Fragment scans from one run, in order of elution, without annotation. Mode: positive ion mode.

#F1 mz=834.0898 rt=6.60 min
mz, relative abundance %
99.074, 26
101.093, 55
117.088, 86
157.119, 54
175.131, 70
186.122, 91
215.143, 97
233.174, 36
244.163, 62
264.182, 32
273.188, 100
291.216, 29
302.207, 73
331.227, 49
447.298, 57
505.331, 51
563.378, 49
621.422, 57
679.460, 43
737.509, 48
795.548, 37
830.068, 26

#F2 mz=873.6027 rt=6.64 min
mz, relative abundance %
120.022, 13
147.098, 9
159.140, 9
176.132, 10
191.007, 11
229.147, 13
233.173, 16
242.738, 17
251.043, 10
387.283, 11
431.276, 10
435.034, 12
554.874, 11
699.260, 10
721.018, 11
813.909, 9
816.557, 9
851.578, 11
870.426, 10
870.993, 14
871.642, 15
873.603, 100

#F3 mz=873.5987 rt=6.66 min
mz, relative abundance %
89.045, 5
141.084, 6
175.132, 9
215.150, 6
266.193, 5
323.255, 7
389.276, 7
445.449, 6
457.548, 9
778.405, 7
785.987, 6
793.174, 5
857.754, 7
869.621, 7
869.892, 5
870.109, 7
870.675, 7
871.129, 6
871.211, 6
871.603, 13
871.651, 8
873.607, 100

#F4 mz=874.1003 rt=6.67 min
mz, relative abundance %
117.099, 3
165.058, 3
173.110, 3
291.204, 3
302.197, 3
337.103, 5
376.096, 3
503.318, 3
552.530, 4
616.781, 3
621.281, 4
636.414, 4
757.333, 3
869.554, 3
870.128, 4
870.685, 6
871.115, 9
871.171, 4
871.488, 4
871.633, 12
872.130, 7
874.102, 100

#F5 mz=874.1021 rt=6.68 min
mz, relative abundance %
115.072, 4
117.087, 3
157.107, 4
157.127, 4
186.122, 6
204.145, 3
215.151, 3
272.184, 3
447.294, 3
505.319, 3
628.472, 3
679.493, 3
870.401, 3
870.551, 4
870.655, 7
871.130, 7
871.620, 8
871.696, 3
872.129, 5
872.389, 3
872.593, 31
874.107, 100

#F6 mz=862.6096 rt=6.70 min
mz, relative abundance %
99.077, 42
117.087, 68
175.130, 33
186.123, 100
214.134, 41
215.145, 96
244.164, 77
273.185, 89
301.203, 39
302.206, 74
331.228, 41
389.248, 38
445.285, 36
563.373, 39
619.405, 37
621.414, 52
679.451, 44
737.503, 41
853.586, 40
858.583, 43
859.076, 74
859.600, 59

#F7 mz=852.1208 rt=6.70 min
mz, relative abundance %
99.073, 22
108.080, 44
115.072, 32
117.087, 100
118.089, 13
137.105, 58
158.122, 19
159.137, 16
174.123, 17
175.132, 51
195.147, 20
204.152, 69
224.169, 18
233.175, 67
234.186, 15
262.198, 33
291.216, 39
349.259, 18
367.270, 13
425.297, 14
465.341, 14
483.356, 13

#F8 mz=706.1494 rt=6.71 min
mz, relative abundance %
157.103, 4
165.055, 5
195.807, 6
233.123, 5
249.066, 7
267.174, 5
284.270, 5
290.152, 5
302.707, 6
304.220, 5
320.173, 5
328.195, 5
365.135, 100
366.140, 33
367.143, 8
387.724, 5
391.224, 5
395.368, 5
438.292, 6
447.286, 7
596.568, 6
706.146, 54

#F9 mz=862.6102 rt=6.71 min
mz, relative abundance %
99.077, 32
101.091, 29
117.087, 43
175.134, 51
185.115, 29
186.122, 67
215.146, 52
233.174, 41
244.164, 72
273.188, 75
302.206, 39
389.251, 32
418.292, 28
447.299, 37
505.340, 52
619.408, 28
621.411, 35
737.498, 31
795.542, 27
858.581, 57
859.082, 100
859.578, 52

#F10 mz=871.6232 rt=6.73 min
mz, relative abundance %
99.076, 19
116.079, 14
117.089, 15
166.126, 13
169.082, 13
186.121, 13
191.069, 15
197.117, 12
244.164, 28
273.188, 25
273.706, 13
302.703, 23
337.120, 14
360.239, 16
505.325, 36
563.383, 21
679.466, 23
857.968, 15
863.642, 18
867.624, 13
869.637, 14
871.628, 100

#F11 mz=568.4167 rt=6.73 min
mz, relative abundance %
108.079, 44
115.070, 17
117.086, 100
118.091, 16
137.102, 16
157.124, 14
158.124, 15
166.126, 17
175.133, 55
233.169, 21
239.060, 12
281.291, 13
282.291, 11
291.217, 15
299.304, 27
321.206, 11
411.359, 57
412.364, 31
526.774, 14
565.485, 13
565.569, 14
566.637, 14

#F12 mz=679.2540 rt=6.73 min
mz, relative abundance %
337.104, 37
338.110, 3
365.135, 100
366.139, 23
367.135, 3

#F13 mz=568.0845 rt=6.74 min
mz, relative abundance %
87.040, 21
99.075, 22
101.092, 12
108.084, 53
109.083, 10
115.072, 36
117.087, 100
137.082, 11
157.120, 21
159.138, 9
166.124, 33
175.131, 70
181.074, 12
233.174, 40
237.229, 9
307.870, 10
311.307, 10
411.360, 90
412.366, 16
565.397, 10
565.579, 23
566.565, 10

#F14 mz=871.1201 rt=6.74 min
mz, relative abundance %
101.093, 22
228.812, 19
244.165, 37
250.070, 21
291.712, 23
293.202, 19
389.255, 39
415.832, 25
446.280, 29
447.300, 31
472.302, 18
505.334, 35
506.344, 24
555.255, 18
563.379, 41
622.425, 18
679.480, 27
737.496, 42
796.565, 26
866.833, 20
869.155, 22
871.128, 100

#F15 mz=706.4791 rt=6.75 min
mz, relative abundance %
115.073, 4
157.123, 7
189.012, 4
242.155, 4
283.259, 8
305.868, 4
349.259, 4
365.088, 7
365.136, 100
366.141, 21
386.115, 4
415.241, 4
435.405, 4
467.312, 4
492.833, 4
539.464, 4
555.359, 5
631.582, 4
703.242, 4
703.519, 4
704.491, 8
706.475, 42

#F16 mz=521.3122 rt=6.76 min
mz, relative abundance %
101.065, 3
441.356, 100
442.363, 27
443.363, 6
487.270, 3
521.311, 7

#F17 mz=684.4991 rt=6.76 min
mz, relative abundance %
85.101, 11
87.039, 21
87.073, 12
97.059, 12
99.076, 18
108.082, 25
115.073, 23
117.087, 100
137.104, 20
166.123, 18
175.129, 47
233.175, 37
251.181, 13
338.109, 18
349.254, 20
366.140, 39
367.142, 32
483.367, 13
560.976, 12
632.319, 11
681.528, 21
682.576, 15

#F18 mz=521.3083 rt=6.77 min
mz, relative abundance %
347.180, 5
441.356, 100
442.360, 23
443.364, 5
459.301, 5
521.315, 5

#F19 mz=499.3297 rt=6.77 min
mz, relative abundance %
81.067, 9
89.050, 8
113.125, 9
133.082, 40
137.013, 8
169.159, 8
177.108, 10
195.124, 45
209.009, 8
227.051, 9
243.127, 9
265.147, 9
269.101, 8
307.799, 12
313.304, 13
351.176, 8
397.028, 10
419.376, 100
420.373, 24
421.369, 11
475.398, 10
479.998, 9

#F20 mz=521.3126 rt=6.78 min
mz, relative abundance %
347.175, 5
441.357, 100
442.355, 30
521.311, 8

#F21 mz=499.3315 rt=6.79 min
mz, relative abundance %
85.095, 13
89.054, 19
97.096, 12
101.051, 5
133.084, 31
139.108, 6
193.087, 5
195.119, 15
225.255, 10
261.117, 8
264.129, 6
270.283, 6
280.927, 5
293.092, 7
311.185, 6
390.305, 5
390.968, 6
419.372, 100
420.372, 22
421.381, 6
492.959, 5
497.557, 9

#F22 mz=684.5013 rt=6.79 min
mz, relative abundance %
87.038, 23
99.076, 14
101.092, 17
102.101, 14
108.083, 66
115.073, 27
117.087, 100
137.105, 32
175.130, 96
195.151, 13
233.175, 63
291.210, 18
338.110, 13
363.247, 12
365.138, 48
366.145, 23
367.140, 36
387.730, 12
555.872, 13
680.973, 11
681.505, 14
681.566, 21

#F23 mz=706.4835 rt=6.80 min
mz, relative abundance %
108.082, 5
115.067, 3
117.090, 4
157.119, 8
175.132, 5
233.175, 3
234.197, 4
283.260, 4
284.262, 5
292.191, 4
337.109, 7
365.135, 100
366.142, 22
367.152, 3
386.219, 5
467.818, 4
505.163, 3
559.351, 3
661.451, 5
671.114, 3
703.486, 4
706.482, 66

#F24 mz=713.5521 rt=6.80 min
mz, relative abundance %
79.061, 7
108.048, 5
117.086, 10
157.101, 5
175.065, 6
175.138, 6
206.139, 6
215.146, 5
227.209, 10
234.829, 5
242.196, 5
311.209, 7
349.210, 5
360.756, 6
441.358, 9
505.343, 5
621.417, 8
710.477, 11
711.141, 7
711.471, 6
711.519, 5
713.551, 100

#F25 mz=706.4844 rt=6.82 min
mz, relative abundance %
99.077, 4
137.113, 4
174.071, 3
175.083, 4
175.134, 7
207.114, 4
227.198, 5
233.172, 4
261.131, 4
283.263, 3
286.862, 4
291.155, 5
323.209, 3
340.245, 5
365.136, 100
366.146, 10
465.391, 4
641.430, 3
690.461, 6
703.477, 4
704.501, 3
706.482, 68

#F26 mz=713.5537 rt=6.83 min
mz, relative abundance %
115.077, 3
163.074, 3
173.127, 3
195.145, 4
292.221, 3
298.876, 3
323.207, 3
344.901, 4
397.129, 4
401.184, 4
647.989, 3
679.473, 5
682.456, 3
710.364, 3
710.458, 6
710.553, 4
710.804, 3
711.340, 3
711.482, 4
711.577, 5
711.814, 4
713.553, 100

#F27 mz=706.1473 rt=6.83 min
mz, relative abundance %
87.039, 9
99.075, 7
115.070, 6
117.090, 7
133.104, 7
227.205, 5
228.199, 7
291.215, 7
319.177, 6
342.205, 6
357.263, 6
365.089, 9
365.136, 100
366.143, 43
380.251, 9
386.225, 10
444.768, 5
502.319, 6
560.380, 7
698.829, 7
704.488, 13
706.147, 84

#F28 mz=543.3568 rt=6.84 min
mz, relative abundance %
85.096, 6
127.145, 7
174.074, 6
177.088, 13
177.112, 24
184.173, 6
197.078, 8
208.119, 7
222.961, 7
225.259, 9
229.068, 6
229.864, 7
239.146, 15
258.889, 6
303.087, 7
337.108, 9
369.192, 8
459.248, 7
463.402, 100
464.410, 36
521.829, 7
524.462, 7

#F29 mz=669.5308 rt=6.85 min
mz, relative abundance %
99.038, 6
215.010, 5
270.956, 5
287.102, 7
291.163, 9
309.285, 5
323.153, 6
325.164, 5
336.824, 6
365.126, 6
369.067, 5
371.044, 5
383.051, 5
441.241, 6
482.318, 5
498.379, 5
606.397, 6
666.575, 7
667.494, 7
667.547, 11
667.708, 9
669.528, 100

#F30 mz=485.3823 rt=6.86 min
mz, relative abundance %
105.027, 6
123.071, 5
139.999, 5
153.097, 5
163.059, 9
168.110, 8
251.225, 5
284.233, 6
312.052, 7
335.177, 6
341.181, 6
360.185, 8
399.082, 8
432.192, 6
437.995, 7
440.819, 13
452.826, 5
461.327, 5
465.233, 6
468.278, 7
470.282, 6
485.382, 100

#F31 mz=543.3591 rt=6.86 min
mz, relative abundance %
83.048, 7
83.080, 8
89.056, 11
125.069, 8
133.085, 20
151.092, 12
163.073, 9
173.075, 8
177.111, 19
195.119, 9
225.255, 13
233.045, 7
295.074, 7
376.806, 7
425.015, 7
463.401, 100
464.406, 39
465.407, 14
481.939, 9
485.237, 8
525.358, 7
541.221, 9

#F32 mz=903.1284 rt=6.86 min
mz, relative abundance %
107.081, 6
125.068, 4
157.120, 15
175.129, 5
186.124, 5
195.152, 6
264.169, 6
269.004, 5
289.115, 4
299.044, 4
366.037, 5
583.568, 6
587.308, 11
757.512, 5
819.377, 4
830.092, 5
853.617, 6
900.009, 6
900.608, 6
900.672, 6
901.610, 47
903.129, 100

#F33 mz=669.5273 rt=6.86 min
mz, relative abundance %
107.082, 5
125.129, 6
153.086, 4
233.153, 9
261.109, 4
321.168, 5
325.199, 5
358.095, 4
365.140, 6
383.338, 5
430.999, 4
486.385, 6
523.334, 6
579.221, 5
644.984, 4
666.512, 7
666.647, 5
666.716, 5
667.402, 5
667.494, 6
667.556, 8
669.532, 100

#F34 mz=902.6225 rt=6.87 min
mz, relative abundance %
123.053, 5
183.082, 4
185.106, 3
186.123, 4
331.731, 3
360.267, 5
387.260, 5
418.101, 3
428.080, 4
441.308, 4
588.307, 4
680.480, 4
694.361, 4
796.648, 4
885.386, 3
899.614, 4
899.683, 5
899.744, 4
899.955, 5
900.151, 5
900.668, 5
902.619, 100

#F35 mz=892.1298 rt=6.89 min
mz, relative abundance %
99.074, 40
117.088, 49
157.098, 23
157.120, 44
175.128, 42
186.123, 100
215.150, 40
233.174, 23
244.165, 67
273.189, 74
302.206, 31
331.232, 33
389.257, 47
447.291, 28
505.332, 39
621.409, 38
622.420, 22
679.449, 24
737.502, 28
853.582, 33
888.091, 47
888.593, 35

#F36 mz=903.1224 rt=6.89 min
mz, relative abundance %
175.128, 3
186.118, 4
189.006, 3
199.131, 2
313.194, 3
421.342, 2
447.300, 3
476.332, 2
505.318, 2
522.277, 2
563.390, 2
622.020, 3
872.006, 2
881.980, 2
893.515, 2
893.806, 2
900.107, 3
900.153, 5
900.635, 11
901.147, 3
901.608, 22
903.124, 100

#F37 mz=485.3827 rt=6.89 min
mz, relative abundance %
95.079, 9
105.065, 7
115.959, 10
121.078, 10
135.115, 10
163.070, 15
185.012, 11
203.990, 9
204.973, 8
229.002, 9
230.145, 7
239.235, 9
274.918, 8
274.971, 8
275.838, 9
310.186, 8
427.202, 10
432.070, 9
451.814, 10
461.987, 11
465.364, 8
485.380, 100

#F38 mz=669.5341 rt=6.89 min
mz, relative abundance %
101.093, 5
133.081, 9
145.089, 5
164.044, 6
191.065, 5
193.046, 5
225.041, 5
233.183, 5
259.180, 5
307.271, 5
311.303, 6
345.031, 4
357.153, 6
365.135, 5
389.233, 6
465.178, 5
483.333, 5
667.370, 5
667.425, 6
667.522, 7
667.575, 6
669.527, 100

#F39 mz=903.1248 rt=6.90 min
mz, relative abundance %
117.071, 2
185.113, 2
215.146, 2
233.180, 2
234.185, 2
331.225, 2
337.099, 2
549.095, 2
563.395, 2
564.392, 2
603.423, 2
619.409, 2
621.429, 4
737.506, 2
899.674, 2
899.946, 2
900.139, 10
900.292, 3
900.640, 7
901.144, 4
901.354, 2
903.124, 100

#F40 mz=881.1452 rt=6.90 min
mz, relative abundance %
87.039, 16
99.074, 21
101.093, 50
115.069, 26
117.086, 100
137.105, 45
157.119, 22
166.128, 66
175.133, 57
195.148, 21
204.154, 25
215.163, 14
217.105, 32
233.171, 80
262.203, 21
291.216, 42
291.721, 14
349.258, 30
367.271, 22
378.781, 19
425.318, 17
483.369, 14

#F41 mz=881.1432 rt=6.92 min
mz, relative abundance %
99.076, 29
101.093, 13
108.080, 13
115.071, 38
117.087, 43
137.102, 40
157.121, 21
166.125, 35
175.130, 100
176.136, 14
195.148, 13
204.154, 31
217.102, 24
233.175, 51
262.196, 54
291.215, 25
291.723, 23
320.241, 15
349.261, 26
407.302, 14
483.353, 22
657.477, 15

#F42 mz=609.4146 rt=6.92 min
mz, relative abundance %
108.085, 7
114.134, 5
157.109, 6
174.062, 7
193.133, 5
193.770, 5
225.120, 7
232.132, 6
271.134, 6
302.218, 5
328.177, 7
337.105, 9
366.142, 7
496.827, 5
529.408, 100
530.409, 39
531.413, 16
532.428, 5
585.241, 5
604.888, 6
607.527, 5
609.413, 28

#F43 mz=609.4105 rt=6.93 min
mz, relative abundance %
175.066, 5
193.770, 6
233.109, 5
247.824, 5
261.136, 8
262.127, 5
349.126, 6
357.172, 5
365.135, 7
366.130, 5
380.249, 5
380.745, 5
387.209, 5
438.780, 5
529.409, 100
530.408, 31
539.315, 5
564.381, 5
607.307, 6
607.529, 10
607.573, 10
609.412, 55

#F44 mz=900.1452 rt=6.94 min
mz, relative abundance %
267.185, 31
273.196, 31
295.188, 28
341.333, 31
387.005, 32
390.275, 31
447.294, 36
447.828, 47
460.738, 34
475.964, 34
621.422, 100
641.345, 26
659.467, 44
679.466, 37
680.451, 28
777.412, 27
796.551, 38
843.994, 40
853.587, 44
896.117, 34
897.666, 42
900.152, 92

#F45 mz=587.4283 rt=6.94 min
mz, relative abundance %
87.038, 40
99.076, 15
101.090, 14
108.082, 100
115.071, 18
117.087, 82
133.081, 19
137.105, 27
157.123, 20
166.062, 14
166.127, 48
175.131, 87
177.111, 18
233.175, 68
253.095, 15
283.175, 34
313.311, 19
425.312, 22
507.426, 73
508.431, 20
525.449, 15
558.020, 78

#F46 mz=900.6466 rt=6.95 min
mz, relative abundance %
99.075, 26
101.092, 21
157.122, 38
215.141, 27
270.702, 18
273.194, 20
291.224, 23
299.735, 18
331.227, 49
447.275, 19
505.346, 30
505.839, 20
564.311, 17
564.386, 21
621.416, 41
679.465, 27
680.457, 21
795.523, 22
853.601, 47
891.664, 22
897.633, 24
900.646, 100

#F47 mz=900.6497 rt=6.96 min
mz, relative abundance %
99.075, 25
115.073, 21
157.121, 19
166.124, 31
215.148, 19
273.204, 19
408.279, 19
445.290, 23
447.292, 38
465.215, 20
505.330, 23
561.362, 19
563.370, 49
594.968, 19
621.429, 24
679.461, 20
735.494, 23
737.503, 39
795.536, 41
796.537, 24
897.691, 18
900.648, 100

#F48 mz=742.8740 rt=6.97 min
mz, relative abundance %
87.039, 15
99.075, 14
101.094, 15
108.081, 23
115.072, 48
117.087, 57
118.089, 11
157.119, 19
175.130, 100
181.082, 10
233.175, 54
291.209, 10
323.265, 10
327.185, 10
337.105, 13
423.211, 14
435.308, 10
661.479, 47
661.527, 18
662.484, 23
663.486, 12
685.920, 10

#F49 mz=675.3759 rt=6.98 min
mz, relative abundance %
97.060, 4
133.083, 5
146.072, 5
157.025, 4
171.078, 4
183.061, 5
283.263, 8
311.315, 4
337.107, 45
338.111, 9
352.216, 5
363.126, 4
365.136, 100
366.141, 17
391.266, 8
520.391, 5
549.999, 5
595.481, 13
672.601, 7
673.423, 6
673.485, 5
675.370, 56

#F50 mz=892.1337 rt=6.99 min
mz, relative abundance %
99.075, 36
101.091, 31
117.087, 46
157.118, 36
175.130, 40
186.124, 89
206.140, 27
215.145, 37
233.174, 29
244.166, 59
273.186, 100
291.218, 30
302.208, 36
331.231, 28
389.254, 27
505.333, 48
563.375, 70
621.415, 27
679.464, 36
737.503, 37
795.541, 33
853.583, 27

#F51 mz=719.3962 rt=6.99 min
mz, relative abundance %
81.022, 7
133.081, 9
245.169, 5
283.272, 5
292.270, 5
366.360, 5
383.147, 5
495.279, 6
496.262, 5
551.305, 9
551.339, 8
582.392, 5
607.391, 16
608.393, 9
619.393, 9
622.033, 4
663.466, 21
664.463, 14
698.181, 5
716.523, 6
717.527, 7
719.398, 100

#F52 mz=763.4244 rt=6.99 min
mz, relative abundance %
133.084, 10
157.119, 8
159.985, 7
175.132, 17
186.126, 10
187.146, 6
213.119, 7
231.112, 6
233.172, 10
247.821, 7
300.275, 6
303.695, 7
390.190, 9
472.274, 8
497.836, 7
554.370, 10
583.426, 8
641.960, 8
719.463, 7
758.896, 9
761.674, 8
763.425, 100

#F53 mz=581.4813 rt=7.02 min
mz, relative abundance %
97.058, 6
153.111, 6
207.026, 6
225.118, 5
236.059, 7
264.966, 6
267.035, 7
267.153, 6
335.132, 6
341.720, 6
353.134, 6
389.261, 6
409.258, 7
411.333, 7
411.364, 23
413.773, 6
427.237, 8
540.300, 6
558.025, 9
567.351, 6
578.653, 9
581.476, 100

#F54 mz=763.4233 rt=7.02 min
mz, relative abundance %
101.088, 15
175.136, 11
181.076, 10
215.142, 10
233.176, 10
319.194, 10
337.105, 10
342.911, 10
389.251, 9
421.225, 10
438.296, 21
462.283, 10
525.356, 18
539.385, 10
552.500, 9
553.072, 10
697.030, 11
715.504, 9
719.268, 9
760.884, 13
761.532, 12
763.430, 100

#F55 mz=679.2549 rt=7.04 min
mz, relative abundance %
108.083, 3
337.106, 48
338.111, 12
365.137, 100
366.140, 21
367.146, 6

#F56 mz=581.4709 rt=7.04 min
mz, relative abundance %
119.075, 6
125.091, 7
153.048, 5
271.045, 5
283.159, 6
301.092, 5
338.098, 7
395.363, 7
411.361, 13
434.074, 5
501.395, 5
518.952, 6
558.013, 7
561.535, 7
565.587, 5
578.665, 13
579.349, 10
579.452, 6
579.494, 11
579.546, 5
579.659, 5
581.474, 100

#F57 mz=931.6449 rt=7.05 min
mz, relative abundance %
155.107, 9
193.120, 8
215.173, 11
223.132, 12
244.166, 11
262.228, 9
290.012, 10
299.063, 10
371.080, 10
475.397, 9
483.772, 9
496.353, 15
512.139, 9
554.366, 12
563.382, 12
702.791, 10
807.385, 9
853.543, 9
882.293, 10
895.115, 13
929.159, 13
931.644, 100

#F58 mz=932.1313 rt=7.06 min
mz, relative abundance %
186.121, 6
205.055, 7
284.265, 5
291.214, 7
322.226, 5
323.147, 5
343.197, 5
369.255, 5
416.043, 5
517.738, 5
537.266, 5
621.409, 9
641.525, 5
641.938, 5
876.151, 5
887.737, 6
929.156, 6
929.643, 6
929.989, 6
930.150, 9
930.630, 35
932.145, 100

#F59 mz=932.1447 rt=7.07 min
mz, relative abundance %
81.026, 5
166.120, 6
186.124, 5
251.989, 5
340.236, 11
390.988, 6
416.063, 7
447.799, 5
737.473, 8
765.615, 5
827.245, 5
873.259, 6
894.591, 6
909.665, 5
928.099, 6
928.666, 12
929.161, 8
929.212, 7
929.653, 18
930.174, 9
930.630, 58
932.145, 100

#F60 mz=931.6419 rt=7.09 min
mz, relative abundance %
157.101, 6
177.120, 3
209.014, 5
243.165, 6
293.981, 3
295.066, 3
302.212, 3
508.896, 3
519.804, 3
579.874, 4
637.410, 4
679.450, 4
720.376, 3
796.556, 5
891.010, 3
928.154, 4
928.669, 5
929.212, 8
929.594, 3
929.667, 18
930.079, 4
931.644, 100

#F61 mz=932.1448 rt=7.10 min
mz, relative abundance %
173.066, 2
193.138, 2
214.137, 2
253.045, 2
273.696, 4
291.212, 2
331.210, 3
340.742, 2
465.185, 2
505.339, 3
521.791, 3
563.378, 4
581.376, 2
679.466, 2
738.504, 3
783.301, 2
791.977, 3
829.126, 3
929.155, 11
929.676, 8
930.640, 21
932.145, 100

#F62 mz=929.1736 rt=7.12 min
mz, relative abundance %
115.071, 67
157.099, 39
214.011, 41
264.181, 32
271.095, 31
273.190, 100
302.214, 56
340.228, 48
371.163, 38
376.135, 33
505.343, 34
563.371, 52
591.509, 35
603.571, 31
620.397, 48
735.486, 60
795.522, 32
795.564, 45
853.593, 94
854.588, 94
925.691, 36
925.787, 47

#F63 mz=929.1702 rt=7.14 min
mz, relative abundance %
101.095, 48
115.067, 38
117.086, 37
186.129, 24
187.131, 34
215.144, 24
244.159, 25
273.184, 25
331.258, 34
389.249, 48
447.287, 36
487.318, 25
563.379, 30
703.990, 30
733.627, 25
738.514, 25
795.537, 30
853.615, 25
894.570, 26
924.749, 24
926.530, 26
929.181, 100

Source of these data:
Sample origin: Homo sapiens
MS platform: maXis
Material: skin
Clinical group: healthy
Data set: DrugMetabolism
Accession: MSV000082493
